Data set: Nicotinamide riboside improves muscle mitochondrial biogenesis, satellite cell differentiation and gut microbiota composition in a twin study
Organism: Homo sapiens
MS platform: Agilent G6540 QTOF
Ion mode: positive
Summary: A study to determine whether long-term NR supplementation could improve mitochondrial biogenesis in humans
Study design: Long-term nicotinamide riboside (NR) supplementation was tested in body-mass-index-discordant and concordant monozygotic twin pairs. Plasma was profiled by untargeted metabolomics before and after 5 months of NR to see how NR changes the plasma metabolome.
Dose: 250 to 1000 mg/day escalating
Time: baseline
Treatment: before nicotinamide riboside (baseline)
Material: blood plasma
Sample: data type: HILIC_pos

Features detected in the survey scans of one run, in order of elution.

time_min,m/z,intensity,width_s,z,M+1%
4.38,351.330,5.1e2,31,-,-
4.38,234.221,5.0e2,8,-,-
4.38,153.138,4.7e2,15,-,-
4.39,440.385,4.5e2,10,-,-
4.40,469.392,7.8e2,14,-,-
4.40,197.129,5.2e2,9,-,-
4.41,203.064,5.7e2,10,-,-
4.41,428.382,4.2e2,8,-,-
4.41,585.478,4.1e2,4,-,-
4.42,299.139,2.5e3,3,-,-
4.42,226.159,9.6e2,18,-,-
4.42,157.133,5.7e2,6,-,-
4.42,322.287,4.8e2,4,-,-
4.43,237.170,6.3e2,10,-,-
4.43,702.539,4.8e2,13,-,-
4.44,391.285,1.4e3,31,-,-
4.44,316.321,6.8e2,9,-,-
4.44,272.231,5.0e2,7,-,-
4.44,145.984,4.3e2,5,-,-
4.45,114.056,1.4e3,24,-,-
4.45,105.954,1.0e3,9,-,-
4.45,274.121,7.1e2,3,-,-
4.45,380.258,5.1e2,4,-,-
4.46,428.386,5.2e2,6,-,-
4.47,484.403,5.5e2,5,-,-
4.47,644.495,4.8e2,18,-,-
4.48,664.457,8.7e2,18,1,34
4.48,122.054,7.6e2,15,-,-
4.48,359.122,7.1e2,6,-,-
4.48,225.126,6.7e2,4,-,-
4.48,251.185,6.0e2,15,-,-
4.48,382.378,5.9e2,12,-,-
4.48,276.195,5.2e2,5,-,-
4.48,344.227,4.0e2,5,-,-
4.49,263.139,2.2e3,3,-,-
4.49,359.125,8.1e2,27,-,-
4.49,242.223,6.0e2,5,-,-
4.49,454.208,6.0e2,4,-,-
4.49,381.340,4.6e2,11,-,-
4.49,109.076,4.5e2,18,-,-
4.50,176.128,1.1e3,4,-,-
4.50,102.092,9.3e2,3,-,-
4.50,222.113,8.4e2,8,-,-
4.50,142.097,7.0e2,24,-,-
4.50,181.134,4.7e2,12,-,-
4.51,202.119,2.7e3,6,-,-
4.51,195.123,2.7e3,39,1,20
4.51,151.096,2.2e3,63,-,-
4.51,249.153,1.4e3,6,-,-
4.51,193.143,6.8e2,15,-,-
4.51,391.341,5.9e2,20,-,-
4.51,283.174,4.1e2,19,-,-
4.52,224.129,1.3e3,22,-,-
4.52,227.173,1.1e3,9,-,-
4.52,96.922,5.5e2,14,-,-
4.52,346.224,5.2e2,2,-,-
4.52,295.209,4.9e2,11,-,-
4.52,150.112,4.5e2,4,-,-
4.52,386.123,4.4e2,13,-,-
4.52,536.134,4.4e2,7,-,-
4.53,243.135,7.4e2,8,-,-
4.53,469.435,5.3e2,6,-,-
4.53,227.153,5.3e2,6,-,-
4.53,196.145,4.1e2,11,-,-
4.54,103.955,2.1e3,15,-,-
4.54,428.336,7.9e2,6,-,-
4.54,312.156,6.0e2,6,-,-
4.54,160.037,4.5e2,3,-,-
4.54,226.184,4.5e2,3,-,-
4.54,424.203,4.5e2,4,-,-
4.54,69.069,4.2e2,5,-,-
4.54,257.224,4.0e2,11,-,-
4.55,644.401,1.3e3,2,-,-
4.55,794.548,1.0e3,4,1,66
4.55,164.074,9.2e2,4,-,-
4.55,538.146,6.6e2,2,-,-
4.56,224.174,4.3e2,6,-,-
4.57,244.192,7.5e2,12,-,-
4.57,114.066,4.8e2,4,-,-
4.57,114.091,4.1e2,5,-,-
4.58,130.088,7.1e2,4,-,-
4.58,120.082,4.8e2,6,-,-
4.59,565.567,6.2e2,35,-,-
4.59,394.163,5.2e2,5,-,-
4.60,538.537,5.6e2,13,-,-
4.60,469.390,5.3e2,6,-,-
4.60,237.232,5.3e2,7,-,-
4.60,209.134,4.0e2,4,-,-
4.62,80.947,7.9e2,10,-,-
4.62,171.148,6.1e2,15,-,-
4.62,145.077,4.9e2,4,-,-
4.62,208.131,4.8e2,5,-,-
4.62,295.212,4.7e2,6,-,-
4.62,378.324,4.3e2,4,-,-
4.62,432.120,4.1e2,9,-,-
4.63,122.081,2.5e3,7,-,-
4.63,158.067,1.5e3,13,-,-
4.63,175.144,1.1e3,4,-,-
4.63,130.050,8.1e2,4,-,-
4.63,213.143,5.5e2,4,-,-
